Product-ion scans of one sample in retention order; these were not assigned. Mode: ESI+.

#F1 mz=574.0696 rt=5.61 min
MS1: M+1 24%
104.9959[19%] / 128.9574[7%] / 164.0352[48%] / 187.0023[76%] / 246.0429[8%] / 269.0096[100%] / 306.0049[3%] / 328.0493[64%]

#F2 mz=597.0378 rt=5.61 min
104.9959[3%] / 187.0023[16%] / 269.0096[100%] / 433.0221[4%]

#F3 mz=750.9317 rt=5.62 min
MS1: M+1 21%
128.9590[23%] / 269.0096[4%] / 340.8973[5%] / 422.9019[14%] / 504.9096[46%] / 586.9160[100%] / 627.9304[11%] / 668.9225[22%]

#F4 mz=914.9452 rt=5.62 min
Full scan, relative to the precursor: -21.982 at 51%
269.0004[6%] / 292.9768[6%] / 504.8938[12%] / 586.9057[24%] / 668.9225[84%] / 750.9273[75%] / 791.9246[30%] / 792.4427[10%] /
832.9282[100%] / 873.9485[8%]

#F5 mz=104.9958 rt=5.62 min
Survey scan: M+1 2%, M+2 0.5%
40.9443[86%] / 44.0439[86%] / 44.9797[100%] / 45.9653[86%] / 46.9885[86%] / 48.0766[86%] / 49.9339[86%] / 53.9832[86%] /
54.9582[86%] / 74.8730[100%]

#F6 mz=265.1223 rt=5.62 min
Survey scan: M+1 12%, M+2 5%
81.0477[8%] / 122.0745[100%] / 144.0530[16%]

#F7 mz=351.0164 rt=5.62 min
104.9960[100%] / 187.0005[11%]

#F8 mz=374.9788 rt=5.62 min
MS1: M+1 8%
104.9960[8%] / 128.9575[100%]

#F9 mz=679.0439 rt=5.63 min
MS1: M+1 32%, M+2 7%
128.9575[4%] / 186.9986[6%] / 269.0098[100%] / 316.9327[3%] / 351.0160[19%] / 398.9317[4%] / 433.0195[58%] / 515.0307[11%]

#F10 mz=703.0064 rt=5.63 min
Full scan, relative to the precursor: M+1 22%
128.9559[17%] / 269.0052[8%] / 292.9722[100%] / 374.9744[50%] / 433.0224[4%] / 456.9835[44%] / 538.9875[23%]

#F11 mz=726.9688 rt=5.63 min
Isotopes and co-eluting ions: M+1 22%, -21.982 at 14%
128.9559[11%] / 292.9698[39%] / 316.9327[27%] / 374.9717[14%] / 398.9373[60%] / 456.9835[13%] / 480.9516[100%] / 538.9875[6%] /
562.9451[86%] / 644.9593[22%]

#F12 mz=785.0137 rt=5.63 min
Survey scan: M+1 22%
128.9559[10%] / 292.9698[42%] / 374.9744[36%] / 398.9429[4%] / 456.9835[70%] / 480.9516[9%] / 538.9907[100%] / 562.9518[4%] /
620.9983[57%] / 702.9971[15%]

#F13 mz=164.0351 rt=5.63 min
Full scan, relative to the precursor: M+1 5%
62.9830[100%]

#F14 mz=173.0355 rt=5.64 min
40.9857[29%] / 49.0766[29%] / 52.0007[29%] / 53.8996[29%] / 55.9808[29%] / 57.9997[29%] / 62.9830[100%] / 70.0666[33%] /
99.9812[33%] / 173.0383[67%]

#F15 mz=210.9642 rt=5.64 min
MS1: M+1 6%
62.9818[3%] / 84.9667[27%] / 128.9559[100%]

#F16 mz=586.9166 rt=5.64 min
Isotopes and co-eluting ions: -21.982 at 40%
50.9721[4%] / 120.0119[4%] / 128.9575[19%] / 173.0327[4%] / 323.0694[4%] / 340.9001[27%] / 422.9022[100%] / 465.0038[6%] /
480.9485[6%] / 504.9131[24%]

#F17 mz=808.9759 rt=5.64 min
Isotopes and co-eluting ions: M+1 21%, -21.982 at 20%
120.0072[12%] / 284.0116[12%] / 316.9402[12%] / 398.9345[18%] / 422.8993[18%] / 480.9577[38%] / 560.9729[18%] / 562.9585[64%] /
644.9593[100%] / 726.9601[34%]

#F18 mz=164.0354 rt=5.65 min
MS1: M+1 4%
60.0827[4%] / 62.9830[100%]

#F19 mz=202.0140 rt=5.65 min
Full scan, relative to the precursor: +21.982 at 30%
120.0058[100%]

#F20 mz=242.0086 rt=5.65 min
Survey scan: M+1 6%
62.9830[100%] / 84.9642[3%] / 112.9641[3%] / 117.9928[5%] / 118.9979[5%] / 120.0042[81%] / 141.9858[6%] / 144.9332[3%]

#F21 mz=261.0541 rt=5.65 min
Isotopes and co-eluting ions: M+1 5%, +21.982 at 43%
62.9830[38%] / 120.0058[100%] / 164.0336[74%]

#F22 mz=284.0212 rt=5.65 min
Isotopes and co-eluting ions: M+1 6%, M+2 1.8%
120.0058[100%]

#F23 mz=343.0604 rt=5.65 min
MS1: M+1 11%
62.9830[10%] / 120.0058[43%] / 164.0354[100%]

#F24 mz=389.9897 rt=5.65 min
128.9560[100%] / 164.0354[4%]

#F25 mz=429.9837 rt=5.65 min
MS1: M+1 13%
72.0712[4%] / 120.0073[4%] / 128.9592[100%] / 129.9634[7%] / 144.9298[4%] / 234.9247[7%] / 241.9447[7%] / 250.9614[11%] /
263.9308[7%] / 265.9713[31%]

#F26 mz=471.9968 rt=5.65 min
128.9576[100%] / 292.9748[6%] / 307.9875[15%] / 322.0145[6%] / 331.1267[6%] / 347.9502[6%] / 375.1488[6%]

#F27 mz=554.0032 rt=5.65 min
120.0042[13%] / 128.9576[100%] / 274.9152[17%] / 292.9651[22%] / 307.9776[65%] / 331.9404[36%] / 332.9551[31%] / 385.9557[54%] /
389.9834[17%] / 429.9632[13%]

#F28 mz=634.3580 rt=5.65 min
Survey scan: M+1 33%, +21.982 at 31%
128.9608[1%] / 468.9734[1%] / 487.2815[1%] / 604.3365[1%] / 634.3569[100%]

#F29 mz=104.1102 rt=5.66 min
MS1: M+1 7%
42.0396[4%] / 44.0533[12%] / 45.0353[25%] / 57.8928[4%] / 58.0672[100%] / 59.0739[16%] / 60.0816[97%] / 61.0649[4%] /
62.9841[4%] / 104.1123[16%]

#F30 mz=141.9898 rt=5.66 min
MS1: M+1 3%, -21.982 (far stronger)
41.0208[43%] / 45.0476[43%] / 45.9805[43%] / 49.0225[43%] / 56.8899[43%] / 58.0683[100%] / 59.0750[43%] / 60.0838[50%] /
84.9629[50%] / 117.9898[50%]

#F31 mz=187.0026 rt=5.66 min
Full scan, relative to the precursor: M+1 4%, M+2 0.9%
44.9373[6%] / 51.9531[6%] / 57.0702[6%] / 59.0501[6%] / 61.0397[6%] / 64.8854[7%] / 83.0706[7%] / 88.0251[7%] /
104.9931[100%] / 161.8182[7%]

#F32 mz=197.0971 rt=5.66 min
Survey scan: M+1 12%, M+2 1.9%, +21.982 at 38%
40.9929[21%] / 42.0369[21%] / 81.0490[50%] / 93.0459[25%] / 104.9975[50%] / 122.0761[100%] / 124.1469[25%] / 142.9486[25%] /
152.0795[25%] / 194.8002[25%]

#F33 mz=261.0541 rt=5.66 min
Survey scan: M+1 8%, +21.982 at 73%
62.9830[40%] / 69.0680[4%] / 86.0988[9%] / 98.9748[4%] / 120.0058[100%] / 164.0372[78%]

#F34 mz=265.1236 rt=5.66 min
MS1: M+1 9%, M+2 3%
81.0464[8%] / 122.0745[100%] / 144.0530[18%]

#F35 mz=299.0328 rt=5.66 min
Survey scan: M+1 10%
81.0464[7%] / 120.0058[27%] / 122.0745[100%] / 144.0530[24%]

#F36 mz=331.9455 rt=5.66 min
128.9576[100%] / 181.9822[3%]

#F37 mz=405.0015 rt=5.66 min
128.9560[100%] / 160.0443[3%] / 173.0310[3%] / 322.9963[3%]

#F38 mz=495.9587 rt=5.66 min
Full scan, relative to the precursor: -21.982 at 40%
120.0058[12%] / 128.9560[62%] / 234.9247[55%] / 247.9582[12%] / 316.9304[87%] / 329.9666[48%] / 331.9455[100%] / 337.0218[8%] /
347.9790[12%] / 373.9928[16%]

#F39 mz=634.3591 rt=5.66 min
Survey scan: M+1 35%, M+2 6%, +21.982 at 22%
634.3569[100%]

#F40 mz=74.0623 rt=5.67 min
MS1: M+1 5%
40.9083[29%] / 42.0369[29%] / 42.7690[33%] / 43.0175[29%] / 44.0523[33%] / 46.0148[29%] / 52.9505[29%] / 54.1951[29%] /
54.3504[29%] / 56.0513[100%]

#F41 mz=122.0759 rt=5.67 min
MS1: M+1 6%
42.0351[100%] / 54.0338[16%] / 80.0512[5%] / 81.0464[21%]

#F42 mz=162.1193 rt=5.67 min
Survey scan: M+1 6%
43.0184[83%] / 44.0495[6%] / 57.0351[19%] / 58.0661[15%] / 59.0750[10%] / 60.0816[94%] / 85.0302[100%] / 102.0930[58%] /
103.0409[70%] / 162.1185[13%]

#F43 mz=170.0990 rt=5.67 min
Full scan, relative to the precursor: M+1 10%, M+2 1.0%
56.0513[8%] / 60.0827[6%] / 68.0497[8%] / 81.0464[11%] / 83.0629[47%] / 96.0686[29%] / 97.0782[15%] / 103.0409[6%] /
109.0771[13%] / 124.0904[100%]

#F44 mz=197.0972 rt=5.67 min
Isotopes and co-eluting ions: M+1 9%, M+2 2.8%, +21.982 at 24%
68.0497[9%] / 80.0525[9%] / 81.0464[55%] / 83.0654[23%] / 95.0589[14%] / 96.0686[18%] / 97.0796[14%] / 109.0800[23%] /
110.0760[14%] / 124.0920[100%]

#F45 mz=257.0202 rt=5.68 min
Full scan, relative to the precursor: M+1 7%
62.9829[100%] / 110.0760[45%] / 113.9700[11%] / 118.0355[22%] / 118.9488[11%] / 120.0042[85%] / 130.0210[11%] / 141.9890[34%] /
154.0929[11%] / 166.0755[22%]

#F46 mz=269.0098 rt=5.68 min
104.9945[100%]

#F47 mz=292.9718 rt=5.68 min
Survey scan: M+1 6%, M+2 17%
84.9654[5%] / 104.9960[5%] / 120.0103[4%] / 128.9559[100%]

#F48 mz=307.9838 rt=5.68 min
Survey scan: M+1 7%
128.9575[100%]

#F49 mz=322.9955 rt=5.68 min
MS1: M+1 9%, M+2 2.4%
57.0362[3%] / 62.9863[3%] / 70.0643[3%] / 84.9667[3%] / 90.9578[3%] / 104.9916[9%] / 128.9591[100%] / 145.0465[6%] /
173.0364[6%] / 191.0581[6%]

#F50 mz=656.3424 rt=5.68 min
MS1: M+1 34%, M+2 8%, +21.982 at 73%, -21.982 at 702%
128.9559[1%] / 352.0278[1%] / 453.9451[1%] / 477.8928[1%] / 525.1906[1%] / 534.9427[1%] / 540.1790[1%] / 626.2309[1%] /
639.3075[2%] / 656.3408[100%]

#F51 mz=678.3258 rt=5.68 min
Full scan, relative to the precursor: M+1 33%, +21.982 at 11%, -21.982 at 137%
128.9591[1%] / 491.2509[1%] / 534.9395[1%] / 648.3185[1%] / 656.3444[24%] / 657.0467[1%] / 660.3109[1%] / 678.3226[100%]

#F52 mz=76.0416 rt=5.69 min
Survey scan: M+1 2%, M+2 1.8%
42.0077[29%] / 43.0065[100%] / 44.0393[29%] / 44.9995[33%] / 46.0673[29%] / 47.0135[67%] / 49.9260[29%] / 54.0132[33%] /
58.0693[33%] / 59.0134[33%]

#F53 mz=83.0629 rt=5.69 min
42.0351[100%] / 54.0349[5%] / 56.0513[5%] / 66.0372[3%]

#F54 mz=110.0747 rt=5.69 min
40.9659[21%] / 42.0369[21%] / 44.0169[21%] / 56.0492[100%] / 56.9153[25%] / 66.0361[25%] / 68.9839[25%] / 81.0502[25%] /
83.0616[50%] / 110.0731[25%]

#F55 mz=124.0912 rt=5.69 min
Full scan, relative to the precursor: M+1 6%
42.0342[100%] / 82.0528[3%]

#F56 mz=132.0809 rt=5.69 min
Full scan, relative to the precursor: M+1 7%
41.0388[11%] / 43.0304[22%] / 44.0505[100%] / 58.0650[5%] / 62.9283[4%] / 68.0509[43%] / 86.0610[23%] / 90.0567[8%]

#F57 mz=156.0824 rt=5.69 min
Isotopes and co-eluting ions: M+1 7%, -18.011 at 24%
56.0492[4%] / 68.0498[4%] / 69.0458[9%] / 81.0464[4%] / 82.0541[5%] / 83.0616[21%] / 93.0472[11%] / 96.0590[100%] /
110.0716[28%] / 138.0694[6%]

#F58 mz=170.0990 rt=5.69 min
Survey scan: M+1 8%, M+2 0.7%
56.0513[12%] / 68.0498[9%] / 81.0451[15%] / 83.0616[65%] / 95.0616[5%] / 96.0700[31%] / 97.0782[17%] / 107.0625[4%] /
109.0786[18%] / 124.0904[100%]

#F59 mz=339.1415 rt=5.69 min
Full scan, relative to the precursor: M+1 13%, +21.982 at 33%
56.0524[18%] / 81.0439[11%] / 83.0642[66%] / 96.0728[11%] / 97.0769[11%] / 120.0088[11%] / 124.0889[87%] / 282.1153[34%] /
309.1205[36%] / 339.1432[100%]

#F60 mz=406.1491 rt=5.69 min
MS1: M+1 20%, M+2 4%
120.0057[5%] / 128.9543[10%] / 196.9539[5%] / 203.1075[5%] / 244.0917[5%] / 282.1106[8%] / 305.1060[5%] / 339.1587[8%] /
388.1426[17%] / 406.1500[100%]

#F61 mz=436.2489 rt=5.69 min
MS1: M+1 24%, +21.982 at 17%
120.0873[19%] / 128.9575[26%] / 272.1515[10%] / 287.1656[33%] / 289.1743[7%] / 304.1812[7%] / 329.9767[12%] / 401.2058[12%] /
406.1443[7%] / 436.2512[100%]

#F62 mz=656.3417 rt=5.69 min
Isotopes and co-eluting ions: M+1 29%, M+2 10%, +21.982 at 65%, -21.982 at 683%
128.9559[2%] / 164.0443[1%] / 287.1608[1%] / 378.1926[1%] / 420.2130[2%] / 436.2542[4%] / 477.9144[1%] / 491.2603[2%] /
504.1682[2%] / 656.3374[100%]

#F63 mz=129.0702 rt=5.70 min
56.0513[20%] / 61.9743[3%] / 66.0361[6%] / 83.0629[100%] / 84.9654[5%]

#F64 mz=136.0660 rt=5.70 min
54.0339[10%] / 56.0503[15%] / 61.9743[10%] / 66.0372[15%] / 67.0322[20%] / 83.0616[100%] / 91.0544[20%] / 92.0252[20%] /
119.0362[76%] / 136.0638[42%]

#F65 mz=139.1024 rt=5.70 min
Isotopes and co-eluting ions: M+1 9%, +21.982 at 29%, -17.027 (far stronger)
42.0351[25%] / 52.0209[9%] / 54.0349[19%] / 56.9651[16%] / 80.0500[6%] / 81.0489[100%] / 119.0393[12%] / 122.0729[31%] /
136.0687[6%]

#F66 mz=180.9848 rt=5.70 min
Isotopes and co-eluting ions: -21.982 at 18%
54.9884[6%] / 71.9519[3%] / 98.9761[100%]

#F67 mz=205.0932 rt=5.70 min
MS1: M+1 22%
46.0091[20%] / 54.9843[20%] / 57.0574[20%] / 60.0816[20%] / 65.0383[20%] / 69.9385[20%] / 71.9567[20%] / 98.9747[100%] /
118.0661[40%] / 148.0612[40%]

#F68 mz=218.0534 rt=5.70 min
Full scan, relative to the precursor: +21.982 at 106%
56.9672[15%] / 58.0682[15%] / 60.0838[29%] / 62.9841[29%] / 84.0804[29%] / 85.0289[100%] / 98.9789[29%] / 101.1014[29%] /
173.0272[29%] / 175.1076[29%]

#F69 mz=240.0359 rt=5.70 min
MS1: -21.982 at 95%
44.0523[50%] / 73.0348[100%] / 78.9548[50%] / 89.0632[100%] / 98.9803[50%] / 113.9895[50%] / 120.9977[50%] / 128.9559[100%] /
138.9692[100%] / 152.9976[100%]

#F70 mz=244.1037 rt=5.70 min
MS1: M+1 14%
70.0655[15%] / 72.0819[100%] / 84.0443[4%]

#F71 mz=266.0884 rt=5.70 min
42.0342[5%] / 72.0819[12%] / 81.0464[16%] / 82.0490[5%] / 122.0745[100%] / 123.0781[71%] / 128.9575[5%] / 144.0513[20%] /
145.0550[16%]

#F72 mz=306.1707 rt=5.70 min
60.0555[12%] / 70.0655[30%] / 72.0796[18%] / 122.0760[55%] / 123.0765[100%] / 144.0580[18%] / 145.0550[18%] / 150.0602[18%] /
175.1206[24%] / 306.1674[18%]

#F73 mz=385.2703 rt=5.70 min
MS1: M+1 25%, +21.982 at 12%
70.0666[38%] / 112.0890[29%] / 128.9575[38%] / 175.1188[48%] / 220.9794[29%] / 229.1596[29%] / 255.1598[29%] / 272.1909[29%] /
368.2422[29%] / 385.2712[100%]

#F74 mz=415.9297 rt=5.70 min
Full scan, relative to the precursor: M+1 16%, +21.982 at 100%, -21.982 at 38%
70.0655[6%] / 112.0890[6%] / 128.9543[72%] / 234.9354[13%] / 247.9559[100%] / 265.9712[13%] / 274.9221[13%] / 291.9844[93%] /
309.9958[13%] / 353.9448[13%]

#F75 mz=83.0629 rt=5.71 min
42.0351[100%] / 43.0425[5%] / 56.0514[13%] / 66.0362[8%]

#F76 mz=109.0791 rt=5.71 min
40.0180[86%] / 41.0253[100%] / 42.0115[86%] / 44.0123[86%] / 46.9616[86%] / 50.0085[86%] / 53.0560[86%] / 68.0522[100%] /
79.0411[100%] / 109.0817[100%]

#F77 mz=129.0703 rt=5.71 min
56.0514[26%] / 61.9755[3%] / 66.0373[9%] / 83.0630[100%] / 84.9656[4%]

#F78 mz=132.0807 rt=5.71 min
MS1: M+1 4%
41.0397[11%] / 43.0296[29%] / 44.0506[100%] / 58.0673[5%] / 68.0510[29%] / 83.0630[13%] / 86.0612[27%] / 90.0569[8%]

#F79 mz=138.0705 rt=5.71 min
43.0314[13%] / 44.0515[26%] / 68.0534[39%] / 69.0447[13%] / 86.0638[26%] / 87.0601[13%] / 90.0382[13%] / 94.0465[13%] /
95.0700[26%] / 96.0564[100%]

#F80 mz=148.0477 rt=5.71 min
44.9788[4%] / 46.9963[18%] / 62.9820[8%] / 74.0074[100%] / 88.0226[9%] / 102.0038[5%]

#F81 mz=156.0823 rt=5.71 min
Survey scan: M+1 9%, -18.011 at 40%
56.0514[4%] / 69.0447[9%] / 82.0542[6%] / 83.0617[19%] / 93.0474[10%] / 96.0578[100%] / 110.0747[32%] / 138.0680[4%]

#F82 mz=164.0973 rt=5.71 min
44.0506[4%] / 55.0563[8%] / 57.0363[7%] / 62.9831[100%] / 74.0280[6%] / 82.0670[21%] / 83.0502[18%] / 96.0578[13%] /
100.0783[5%] / 105.0452[5%]

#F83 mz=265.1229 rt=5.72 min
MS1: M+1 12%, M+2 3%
81.0466[7%] / 122.0747[100%] / 144.0516[16%]

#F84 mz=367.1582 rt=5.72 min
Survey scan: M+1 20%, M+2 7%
81.0466[9%] / 122.0763[100%] / 144.0533[16%] / 182.0678[4%] / 210.0664[4%] / 228.0763[20%] / 246.0833[5%]

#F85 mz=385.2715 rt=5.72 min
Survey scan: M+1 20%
70.0656[52%] / 112.0892[25%] / 128.9578[25%] / 175.1228[49%] / 228.0742[75%] / 229.1621[25%] / 254.1690[33%] / 272.1844[25%] /
368.2375[33%] / 385.2692[100%]

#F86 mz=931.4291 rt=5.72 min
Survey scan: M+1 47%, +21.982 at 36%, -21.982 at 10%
182.7910[1%] / 187.8859[1%] / 195.1537[1%] / 204.1607[1%] / 205.9982[1%] / 228.0466[1%] / 229.1579[2%] / 272.1914[2%] /
887.3759[2%] / 931.4361[100%]

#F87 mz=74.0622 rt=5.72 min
41.0127[50%] / 42.0142[50%] / 43.0204[43%] / 44.0515[43%] / 45.0448[43%] / 53.9988[100%] / 56.0514[100%] / 57.0374[50%] /
58.0202[50%] / 72.3556[50%]

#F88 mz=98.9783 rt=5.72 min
41.0262[29%] / 42.0351[58%] / 43.0167[29%] / 54.0340[14%] / 54.9875[100%] / 56.9663[29%] / 58.0480[14%] / 69.0424[14%] /
71.9521[58%] / 82.0644[29%]

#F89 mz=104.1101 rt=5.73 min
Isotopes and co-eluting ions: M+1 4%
42.0342[5%] / 43.0204[5%] / 44.0515[32%] / 45.0345[50%] / 58.0662[55%] / 59.0740[11%] / 60.0828[100%] / 104.1096[18%]

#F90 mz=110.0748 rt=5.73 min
42.0342[100%] / 43.0582[50%] / 56.0525[100%] / 58.0716[50%] / 60.0839[50%] / 61.0409[50%] / 66.0362[50%] / 69.0447[100%] /
81.0453[100%] / 83.0643[100%]

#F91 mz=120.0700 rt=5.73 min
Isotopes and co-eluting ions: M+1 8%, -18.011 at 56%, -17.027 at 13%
46.0292[3%] / 56.0514[100%] / 57.0342[16%] / 58.0662[6%] / 59.0740[3%] / 74.0619[17%] / 102.0946[7%]

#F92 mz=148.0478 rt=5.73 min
44.9807[5%] / 46.9963[28%] / 56.0493[4%] / 62.9820[6%] / 74.0074[100%] / 88.0253[8%] / 102.0009[8%] / 120.0136[4%]

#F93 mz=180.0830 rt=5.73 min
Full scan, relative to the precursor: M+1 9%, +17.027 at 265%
42.0324[15%] / 45.0345[45%] / 46.9944[30%] / 56.9695[45%] / 74.0062[100%] / 78.9612[30%] / 83.0617[30%] / 102.0066[30%] /
110.0688[30%] / 120.0183[30%]

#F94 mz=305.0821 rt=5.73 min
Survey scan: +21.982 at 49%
62.9831[10%] / 110.0718[5%] / 112.0892[10%] / 120.0059[43%] / 124.0750[5%] / 150.0570[13%] / 164.0356[100%] / 199.0881[10%] /
226.1088[10%] / 270.0994[13%]

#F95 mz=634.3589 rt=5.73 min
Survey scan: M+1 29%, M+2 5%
381.2029[1%] / 398.2282[1%] / 452.2529[1%] / 469.2663[1%] / 487.2760[1%] / 634.3614[100%]

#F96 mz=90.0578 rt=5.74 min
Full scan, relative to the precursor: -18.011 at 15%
43.0203[4%] / 44.0505[100%] / 44.9976[8%]

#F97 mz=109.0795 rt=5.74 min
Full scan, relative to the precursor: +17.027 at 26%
41.0379[86%] / 42.0324[86%] / 42.9742[86%] / 48.8976[86%] / 53.0109[100%] / 53.8986[86%] / 54.0328[86%] / 65.0406[100%] /
81.0578[100%] / 92.0549[100%]

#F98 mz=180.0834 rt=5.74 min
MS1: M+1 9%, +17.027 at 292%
45.0372[40%] / 54.0184[13%] / 56.9662[53%] / 68.0498[13%] / 70.0655[100%] / 89.0593[13%] / 93.0473[27%] / 106.0644[13%] /
110.0746[40%] / 111.0780[13%]

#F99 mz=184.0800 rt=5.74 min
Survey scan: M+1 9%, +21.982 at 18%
45.0334[9%] / 60.0827[18%] / 71.0737[23%] / 83.0040[14%] / 86.0989[100%] / 98.9874[65%] / 101.0125[9%] / 104.1137[14%] /
111.0099[18%] / 125.0002[82%]

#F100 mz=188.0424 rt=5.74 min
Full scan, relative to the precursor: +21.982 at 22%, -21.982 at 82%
41.0406[16%] / 43.0185[16%] / 58.0640[32%] / 59.0437[16%] / 72.0820[100%] / 84.0456[48%] / 100.0740[48%] / 112.1098[32%] /
114.0901[32%] / 139.0488[48%]

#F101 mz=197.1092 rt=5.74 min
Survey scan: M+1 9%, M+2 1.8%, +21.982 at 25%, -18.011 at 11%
68.0521[10%] / 83.0629[16%] / 93.0459[7%] / 95.0630[86%] / 110.0746[100%]

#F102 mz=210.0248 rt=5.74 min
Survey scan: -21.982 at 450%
41.0433[9%] / 56.0513[9%] / 56.9556[9%] / 59.0491[9%] / 68.0498[27%] / 93.0445[18%] / 95.0644[44%] / 110.0716[100%] /
117.9929[27%] / 118.9979[18%]

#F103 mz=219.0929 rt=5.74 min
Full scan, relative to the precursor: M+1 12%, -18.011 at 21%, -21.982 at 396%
62.9863[33%] / 71.0536[33%] / 80.0110[33%] / 84.0843[100%] / 85.0316[100%] / 88.0752[33%] / 98.9762[67%] / 102.9711[33%] /
130.0435[33%] / 133.0431[67%]

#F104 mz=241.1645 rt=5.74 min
58.0661[23%] / 70.0667[2%] / 84.0830[9%] / 98.1001[2%] / 98.9776[58%] / 104.1051[2%] / 128.1099[6%] / 166.0666[3%] /
196.1048[5%] / 241.1628[100%]

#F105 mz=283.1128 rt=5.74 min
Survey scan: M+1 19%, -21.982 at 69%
81.0477[48%] / 98.9762[48%] / 122.0714[32%] / 141.9841[80%] / 151.0569[48%] / 155.0470[100%] / 212.0711[48%] / 241.1715[48%] /
266.0859[64%] / 283.1124[48%]

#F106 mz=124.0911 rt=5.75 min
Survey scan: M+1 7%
42.0351[100%] / 56.0535[4%] / 82.0542[6%]

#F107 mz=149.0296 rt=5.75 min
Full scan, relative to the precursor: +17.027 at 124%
44.9816[9%] / 46.9953[35%] / 47.9997[17%] / 57.0352[9%] / 62.9931[22%] / 65.0417[44%] / 74.0061[100%] / 75.0094[61%] /
89.0248[13%] / 103.0111[13%]

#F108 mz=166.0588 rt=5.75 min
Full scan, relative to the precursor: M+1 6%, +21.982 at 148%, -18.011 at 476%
46.0311[4%] / 56.0503[100%] / 58.0662[3%] / 62.9897[3%] / 74.0255[84%] / 75.0288[9%] / 84.0470[10%] / 102.0562[11%] /
103.0567[5%] / 120.0828[14%]

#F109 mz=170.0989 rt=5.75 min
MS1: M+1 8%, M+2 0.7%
56.0503[8%] / 68.0510[7%] / 81.0465[8%] / 83.0630[52%] / 96.0701[20%] / 97.0783[11%] / 109.0787[12%] / 124.0906[100%]

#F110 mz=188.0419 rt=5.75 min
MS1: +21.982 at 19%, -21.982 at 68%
72.0808[12%] / 81.0465[16%] / 83.0630[46%] / 84.0483[7%] / 96.0756[12%] / 97.0797[12%] / 100.0768[10%] / 109.0772[15%] /
114.0977[7%] / 124.0906[100%]

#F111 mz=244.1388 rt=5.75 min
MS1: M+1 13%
70.0667[100%] / 72.0820[3%] / 84.0457[5%] / 130.0532[13%] / 147.0797[7%]

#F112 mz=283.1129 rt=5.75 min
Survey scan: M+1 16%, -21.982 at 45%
56.0514[19%] / 70.0690[100%] / 81.0452[19%] / 123.0563[39%] / 130.0532[29%] / 141.9942[29%] / 144.0531[29%] / 155.0506[39%] /
238.0889[39%] / 283.1149[29%]

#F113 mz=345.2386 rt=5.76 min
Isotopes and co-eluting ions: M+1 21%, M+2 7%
60.0566[22%] / 70.0690[55%] / 88.0792[22%] / 100.1190[22%] / 104.9932[44%] / 141.9859[100%] / 175.1263[33%] / 183.1311[44%] /
239.0115[33%] / 327.0859[33%]

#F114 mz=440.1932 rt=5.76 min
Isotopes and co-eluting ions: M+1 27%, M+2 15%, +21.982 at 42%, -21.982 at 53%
51.9409[6%] / 64.9205[6%] / 203.0596[11%] / 252.1049[11%] / 321.1301[11%] / 339.1383[22%] / 378.1628[17%] / 383.1669[11%] /
396.1664[100%] / 422.1775[17%]

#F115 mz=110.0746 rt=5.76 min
40.0349[43%] / 56.0524[50%] / 66.0304[50%] / 81.0515[50%] / 82.0643[50%] / 83.0642[50%] / 89.9221[50%] / 90.9244[50%] /
93.0432[100%] / 110.0746[50%]

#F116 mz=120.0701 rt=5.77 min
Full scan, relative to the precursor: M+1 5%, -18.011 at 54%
56.0514[100%] / 57.0352[15%] / 58.0662[5%] / 74.0618[18%] / 102.0945[4%]

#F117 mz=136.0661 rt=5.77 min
56.0514[84%] / 57.0331[15%] / 58.0683[11%] / 65.0145[11%] / 74.0606[24%] / 91.0558[11%] / 92.0293[15%] / 94.0409[11%] /
119.0394[100%] / 136.0671[63%]

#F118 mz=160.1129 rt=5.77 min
55.0563[41%] / 56.0503[8%] / 59.0513[13%] / 60.0566[11%] / 62.9830[11%] / 82.0656[11%] / 83.0527[11%] / 100.0768[100%] /
101.0620[21%] / 114.0422[11%]

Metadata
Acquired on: ABI Sciex 6600 TripleTOF
Study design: Untargeted metabolomics of MCF-7 breast cancer cells comparing control cells with YEATS4 knockdown cells. The study tests how this histone crotonylation reader affects fatty acid metabolism. Pooled QC samples were also run.
Preparation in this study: Cells extracted with acetonitrile:methanol:water 2:2:1 with labeled internal standards, homogenized, sonicated, dried, reconstituted in 50% acetonitrile; HILIC (BEH Amide) UPLC with TripleTOF 6600 IDA, positive mode.
Run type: pooled QC
This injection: material: Breast cancer cells; treatment: quality control; sample source: MCF-7 cell
Study: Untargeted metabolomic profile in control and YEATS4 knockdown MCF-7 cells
